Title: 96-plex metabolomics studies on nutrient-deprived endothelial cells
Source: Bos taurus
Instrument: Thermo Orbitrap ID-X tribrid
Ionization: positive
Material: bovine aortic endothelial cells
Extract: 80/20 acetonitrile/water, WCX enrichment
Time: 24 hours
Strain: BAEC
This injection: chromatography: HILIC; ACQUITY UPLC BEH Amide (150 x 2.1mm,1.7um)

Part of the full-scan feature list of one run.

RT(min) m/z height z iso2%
7.76 211.250 3.8e5 - -
7.78 243.265 5.8e5 - -
7.78 243.268 5.2e5 - -
7.78 240.252 1.2e5 - -
7.78 244.290 7.8e5 - -
7.78 250.299 3.2e5 - -
7.78 246.282 3.0e5 - -
7.78 242.249 2.8e5 - -
7.78 243.271 2.4e5 - -
7.78 250.193 2.2e5 - -
7.78 250.302 2.1e5 - -
7.79 214.209 1.4e5 - -
7.81 238.263 4.0e5 - -
7.81 242.294 3.3e5 - -
7.81 240.278 2.6e5 - -
7.81 237.268 2.1e5 - -
7.81 249.299 9.2e5 - -
7.81 241.252 5.1e5 - -
7.81 245.276 4.9e5 - -
7.81 247.305 2.2e5 - -
7.81 247.280 1.4e5 - -
7.81 245.328 1.1e5 - -
7.82 213.206 1.2e5 - -
7.82 216.235 1.1e5 - -
7.83 241.294 5.8e5 1 -
7.83 238.254 4.6e5 - -
7.83 238.278 1.4e5 - -
7.83 248.286 6.4e5 - -
7.83 250.308 4.8e5 - -
7.83 246.299 3.4e5 - -
7.83 246.310 2.2e5 - -
7.83 246.304 1.9e5 - -
7.86 240.288 6.6e5 - -
7.86 236.257 5.1e5 - -
7.86 239.285 2.7e5 - -
7.86 239.266 2.6e5 - -
7.86 239.290 2.1e5 - -
7.86 238.267 1.9e5 - -
7.86 239.276 1.9e5 - -
7.86 246.313 1.1e6 - -
7.86 251.230 1.9e5 - -
7.86 245.251 1.2e5 - -
7.87 213.120 2.4e5 - -
7.89 239.203 8.8e5 - -
7.89 238.263 8.2e5 - -
7.89 235.319 7.9e5 - -
7.89 239.279 5.6e5 - -
7.89 234.313 4.2e5 - -
7.89 238.275 3.1e5 - -
7.89 235.316 2.0e5 - -
7.89 236.260 1.4e5 - -
7.89 250.202 1.0e6 - -
7.89 248.259 3.5e5 - -
7.89 240.278 3.5e5 - -
7.89 207.213 1.4e5 - -
7.91 240.282 8.8e5 - -
7.91 241.294 8.6e5 - -
7.91 238.270 5.3e5 - -
7.91 237.275 2.8e5 - -
7.91 237.254 2.7e5 - -
7.91 242.306 2.4e5 - -
7.91 245.268 2.1e5 - -
7.91 239.260 1.9e5 - -
7.91 245.322 1.6e5 - -
7.91 235.242 1.3e5 - -
7.91 245.298 5.0e5 - -
7.91 246.283 3.1e5 - -
7.91 241.273 2.1e5 - -
7.91 245.309 1.1e5 - -
7.92 216.222 1.7e5 - -
7.94 241.255 9.1e5 - -
7.94 245.328 5.1e5 - -
7.94 240.285 3.6e5 - -
7.94 241.288 3.5e5 - -
7.94 241.279 2.3e5 - -
7.94 241.303 1.8e5 - -
7.94 245.175 1.8e5 - -
7.95 217.294 1.7e5 - -
7.95 215.217 1.7e5 - -
7.95 212.214 1.5e5 1 -
7.95 213.219 1.1e5 - -
7.96 243.292 5.4e5 - -
7.96 242.162 3.2e5 - -
7.96 244.321 2.7e5 - -
7.96 243.280 1.6e5 - -
7.96 246.184 6.1e5 - -
7.96 242.294 6.0e5 - -
7.96 249.205 1.8e5 - -
7.96 242.277 1.4e5 - -
7.97 215.233 1.8e5 1 43
7.97 212.122 1.7e5 - -
7.97 209.227 1.4e5 - -
7.99 243.293 7.9e5 - -
7.99 246.181 3.8e5 - -
7.99 248.233 1.3e5 - -
7.99 210.195 2.6e5 - -
7.99 212.254 2.0e5 - -
7.99 212.217 1.9e5 - -
7.99 211.201 1.8e5 - -
7.99 213.221 1.8e5 1 31
7.99 210.189 1.7e5 - -
7.99 209.202 1.7e5 - -
7.99 212.202 1.7e5 - -
7.99 208.189 1.6e5 - -
7.99 208.177 1.4e5 1 -
7.99 210.205 1.4e5 - -
7.99 208.215 1.3e5 - -
7.99 208.192 1.2e5 - -
7.99 212.250 1.2e5 - -
8.01 251.200 4.4e5 - -
8.01 246.302 3.4e5 - -
8.01 249.242 1.9e5 - -
8.01 209.232 6.5e5 - -
8.01 213.260 4.1e5 - -
8.01 209.235 3.1e5 - -
8.01 211.247 2.9e5 - -
8.01 210.244 2.8e5 - -
8.01 211.235 2.7e5 - -
8.01 210.238 2.6e5 - -
8.01 217.297 2.2e5 - -
8.01 210.240 2.0e5 - -
8.01 211.211 1.9e5 - -
8.01 208.226 1.7e5 - -
8.01 208.237 1.3e5 - -
8.01 209.213 1.3e5 - -
8.01 208.210 1.2e5 - -
8.01 211.238 1.1e5 - -
8.02 251.245 1.9e5 - -
8.02 248.313 1.2e5 - -
8.02 246.304 1.1e5 - -
8.02 214.266 2.5e5 - -
8.02 208.228 2.4e5 - -
8.02 208.216 2.1e5 - -
8.02 216.222 2.0e5 - -
8.02 209.216 1.5e5 - -
8.02 210.225 1.4e5 - -
8.02 209.222 1.4e5 - -
8.02 210.220 1.4e5 - -
8.02 213.236 1.2e5 - -
8.04 250.248 9.7e5 - -
8.04 248.250 5.1e5 - -
8.04 240.288 1.4e5 - -
8.04 251.202 1.1e5 - -
8.04 213.247 2.4e5 - -
8.04 209.241 2.3e5 - -
8.04 210.246 1.8e5 - -
8.04 208.234 1.4e5 - -
8.04 215.217 1.3e5 - -
8.04 208.252 1.3e5 - -
8.04 211.256 1.3e5 - -
8.04 214.272 1.1e5 - -
8.06 249.250 2.1e5 - -
8.06 244.322 1.8e5 - -
8.06 251.246 1.4e5 - -
8.06 211.235 3.1e5 - -
8.06 208.261 3.1e5 1 -
8.06 210.248 1.6e5 - -
8.06 214.275 1.4e5 - -
8.08 251.276 9.1e5 - -
8.08 241.294 4.0e5 - -
8.08 245.268 2.0e5 - -
8.08 251.251 1.3e5 - -
8.09 249.263 1.2e6 1 12
8.09 243.289 1.1e6 - -
8.09 250.269 5.2e5 - -
8.09 243.293 3.5e5 - -
8.09 251.216 3.1e5 - -
8.09 249.257 3.0e5 - -
8.09 251.279 2.0e5 - -
8.09 241.274 1.1e5 - -
8.09 245.229 1.1e5 - -
8.11 246.238 7.8e5 - -
8.13 244.265 2.1e5 - -
8.13 214.123 6.6e5 - -
8.13 215.263 1.4e5 - -
8.15 248.257 6.3e5 - -
8.15 210.229 1.2e5 - -
8.15 207.213 1.2e5 - -
8.16 246.234 2.5e5 - -
8.16 249.257 1.8e5 - -
8.16 241.276 1.2e5 - -
8.16 249.290 1.2e5 - -
8.16 213.126 1.1e6 - -
8.16 215.144 1.0e6 - -
8.16 217.151 6.2e5 - -
8.16 209.227 1.3e5 - -
8.16 208.212 1.2e5 - -
8.16 211.226 1.2e5 - -
8.18 242.294 2.4e5 - -
8.18 244.291 1.3e5 - -
8.18 209.219 2.8e5 - -
8.18 208.217 1.5e5 - -
8.21 209.228 2.5e5 - -
8.22 292.226 8.4e5 - -
8.22 302.250 1.3e5 - -
8.23 245.268 8.2e5 - -
8.23 217.151 6.0e5 - -
8.23 210.234 3.2e5 - -
8.23 213.202 1.6e5 - -
8.24 292.223 3.2e5 - -
